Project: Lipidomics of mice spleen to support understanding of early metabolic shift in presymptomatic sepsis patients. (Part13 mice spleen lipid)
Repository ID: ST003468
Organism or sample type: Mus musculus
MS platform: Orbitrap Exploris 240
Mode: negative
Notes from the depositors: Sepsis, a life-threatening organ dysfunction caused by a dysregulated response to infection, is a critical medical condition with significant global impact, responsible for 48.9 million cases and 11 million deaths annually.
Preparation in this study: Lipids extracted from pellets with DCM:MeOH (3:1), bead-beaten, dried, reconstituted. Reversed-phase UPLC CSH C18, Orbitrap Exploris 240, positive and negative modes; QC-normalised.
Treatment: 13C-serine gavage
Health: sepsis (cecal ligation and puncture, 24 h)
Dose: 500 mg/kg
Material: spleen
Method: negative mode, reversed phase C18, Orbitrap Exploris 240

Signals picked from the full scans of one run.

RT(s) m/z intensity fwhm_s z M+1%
810 965.195 7.4e7 4 1 94
810 875.145 2.8e7 4 1 80
810 1003.170 8.6e6 5 1 65
810 1001.171 7.5e6 5 1 88
810 1030.192 4.4e6 4 1 59
810 1029.189 3.7e6 3 - -
810 1100.089 3.1e6 5 1 77
810 895.155 2.6e6 4 1 47
810 894.156 2.6e6 4 - -
810 1092.057 2.2e6 3 1 68
810 1153.187 1.6e6 12 1 82
812 780.590 1.9e6 5 1 42
813 951.234 5.4e7 4 1 88
813 1019.221 6.4e6 3 1 96
813 941.205 6.1e6 3 1 82
813 815.178 5.1e6 4 1 72
813 905.228 3.8e6 4 - -
813 906.229 3.6e6 4 - -
813 907.227 3.4e6 4 1 55
813 743.139 2.4e6 4 1 66
813 593.122 2.2e6 4 1 62
814 728.559 3.0e6 5 1 50
815 803.105 5.7e6 4 1 68
815 1109.250 1.9e6 3 1 99
815 965.195 8.1e7 4 1 91
815 875.145 3.0e7 4 1 85
815 893.155 4.4e6 3 1 78
816 1011.200 2.2e7 3 1 90
817 857.675 4.1e7 5 1 60
817 202.079 6.9e6 7 1 17
817 778.575 4.3e6 4 1 60
817 925.662 4.1e6 5 1 68
817 1190.283 3.7e6 4 1 101
817 1199.287 2.2e6 3 1 73
817 203.087 1.8e6 7 - -
817 1173.290 1.8e8 4 1 110
817 223.028 6.1e7 4 - -
817 239.060 6.0e7 4 - -
817 313.078 3.2e7 3 1 23
817 240.058 9.0e6 3 1 7
817 224.027 8.9e6 4 1 10
817 1165.261 8.8e6 4 1 76
817 1164.265 7.1e6 4 - -
817 297.047 7.1e6 3 1 17
817 241.056 5.8e6 4 - -
817 1163.265 5.8e6 4 - -
817 225.025 5.6e6 4 - -
817 1243.262 5.1e6 5 1 96
817 387.097 4.3e6 4 1 35
817 1241.276 3.0e6 4 1 120
818 1085.127 3.6e6 6 1 94
818 815.178 1.5e7 3 1 75
818 743.139 9.4e6 3 1 68
818 831.659 8.9e6 5 1 53
818 1175.183 6.8e6 8 1 109
818 905.228 2.7e6 5 1 79
818 593.122 2.1e6 4 1 55
819 1115.212 2.6e7 7 1 105
819 1025.161 1.5e7 8 1 98
820 1229.205 3.1e6 5 1 108
820 1099.196 2.2e6 8 1 78
820 1264.177 1.9e6 6 1 41
820 1097.201 1.8e6 7 1 108
821 1161.225 1.7e6 8 1 104
826 593.122 1.2e7 5 1 54
826 905.228 1.2e7 5 1 86
826 639.128 4.8e6 4 1 52
826 1019.221 4.3e6 5 1 91
826 941.205 4.2e6 5 1 86
826 743.139 4.1e6 5 1 75
827 815.178 2.0e7 5 1 79
827 1217.134 3.1e6 9 1 117
827 968.225 2.5e6 5 1 84
827 1153.189 1.7e6 5 1 72
828 949.163 1.7e6 5 1 78
830 638.573 1.6e6 3 1 36
831 854.672 1.8e7 3 1 58
831 965.195 1.5e7 3 1 91
831 1055.245 6.3e6 3 1 99
831 1236.145 5.0e6 3 1 106
831 875.144 4.3e6 3 1 84
831 1235.144 3.9e6 3 - -
831 844.643 3.8e6 4 1 56
831 922.659 3.5e6 3 1 61
831 859.690 2.3e6 5 1 45
831 1171.237 2.3e6 4 1 70
831 1093.220 1.9e6 4 - -
832 828.656 4.7e6 3 1 55
833 707.594 2.2e6 4 1 50
834 680.575 3.7e6 4 1 48
835 690.604 1.3e7 4 1 52
835 664.588 1.9e6 4 1 42
835 1328.170 1.8e6 7 1 91
836 1247.309 1.4e8 3 1 118
836 223.028 4.0e7 3 - -
836 239.060 2.7e7 3 - -
836 313.078 2.7e7 3 1 22
836 743.139 2.4e7 4 1 73
836 965.195 2.0e7 4 1 97
836 1055.245 1.7e7 4 1 103
836 1239.279 1.4e7 3 1 74
836 1237.280 7.8e6 3 1 115
836 297.047 6.6e6 3 - -
836 224.027 5.4e6 3 1 12
836 1264.297 5.2e6 3 1 109
836 875.145 4.6e6 4 - -
836 1317.282 4.3e6 5 1 98
836 225.025 4.2e6 3 - -
836 876.146 4.2e6 4 1 67
836 240.059 3.3e6 3 - -
836 387.097 3.2e6 3 1 32
836 1315.295 3.1e6 3 1 115
836 241.056 3.0e6 3 - -
836 952.234 2.0e6 3 1 61
836 203.087 1.8e6 4 - -
836 951.233 1.6e6 3 - -
837 1115.212 2.8e7 5 1 108
837 1025.161 1.4e7 4 1 92
837 202.079 6.0e6 4 1 11
837 567.088 5.8e6 3 1 47
837 1097.201 2.7e6 4 1 98
837 521.083 1.7e6 3 1 52
837 845.675 2.7e6 5 1 52
838 1203.174 1.9e6 7 1 111
841 1157.167 3.7e6 7 1 106
842 1055.245 1.5e7 5 1 99
842 461.116 4.7e6 4 1 43
843 1085.128 5.3e6 7 1 102
843 1169.237 3.0e6 6 1 105
843 507.121 2.3e6 4 1 36
843 1092.222 2.8e6 5 1 105
843 1091.222 2.5e6 5 - -
844 789.144 2.0e6 4 1 70
847 1116.213 1.1e7 6 1 100
847 1025.162 1.0e7 6 1 93
847 1115.212 9.5e6 6 - -
847 1120.208 2.2e6 5 1 42
848 1153.189 1.6e6 5 1 74
849 842.672 2.3e6 4 1 54
850 1085.129 3.8e6 4 1 101
850 1205.261 4.4e6 5 1 118
852 743.139 3.4e6 6 1 71
852 224.027 4.9e6 4 1 8
852 1338.320 3.7e6 4 1 118
852 387.097 3.4e6 3 1 30
852 225.025 3.2e6 4 - -
852 1355.191 1.7e6 15 1 74
853 1321.330 9.9e7 3 1 126
853 223.028 3.5e7 4 - -
853 239.060 1.8e7 3 - -
853 313.078 1.5e7 4 1 24
853 1313.299 9.9e6 4 1 87
853 1311.299 6.2e6 4 1 117
853 297.047 4.8e6 3 - -
853 1391.306 4.5e6 5 1 84
853 202.079 3.4e6 4 1 12
853 1389.314 2.6e6 4 1 117
853 240.058 2.3e6 4 1 13
854 859.690 7.7e6 5 1 49
863 692.620 2.6e7 4 1 52
863 682.591 7.2e6 4 1 55
863 709.610 4.5e6 4 1 50
864 760.607 2.6e6 3 1 52
865 856.688 5.7e6 4 1 56
865 666.604 2.9e6 4 1 51
866 1189.247 2.3e6 4 1 85
866 1097.201 1.7e6 4 1 109
867 1217.134 3.3e6 12 1 117
867 1307.185 2.3e6 10 1 112
867 1395.349 6.2e7 3 1 132
867 223.028 3.1e7 3 - -
867 239.060 1.4e7 3 - -
867 313.078 7.6e6 3 1 21
867 1387.318 7.3e6 4 1 82
867 1385.320 4.0e6 4 1 130
867 224.027 3.7e6 4 1 11
867 225.025 3.1e6 3 - -
867 1412.335 3.1e6 4 1 122
867 297.047 2.7e6 4 - -
867 240.058 2.0e6 3 1 8
867 241.057 1.6e6 3 - -
868 202.079 2.2e6 5 - -
875 1233.257 1.8e6 5 1 121
880 224.027 2.9e6 3 1 7
880 1294.225 2.1e6 4 1 108
881 1469.368 4.0e7 3 1 138
881 223.028 2.2e7 3 - -
881 239.060 8.7e6 3 - -
881 313.078 5.2e6 3 1 21
881 1459.338 2.8e6 4 1 137
881 225.025 2.2e6 3 - -
881 1397.237 2.1e6 10 1 128
881 297.047 2.0e6 4 - -
881 1486.353 1.9e6 4 1 123
882 1217.134 2.3e6 5 1 103
882 202.079 1.7e6 4 1 12
890 1187.251 2.9e6 6 1 114
892 1158.168 4.8e6 7 1 105
892 1247.219 3.7e6 7 1 122
893 1157.168 4.1e6 7 - -
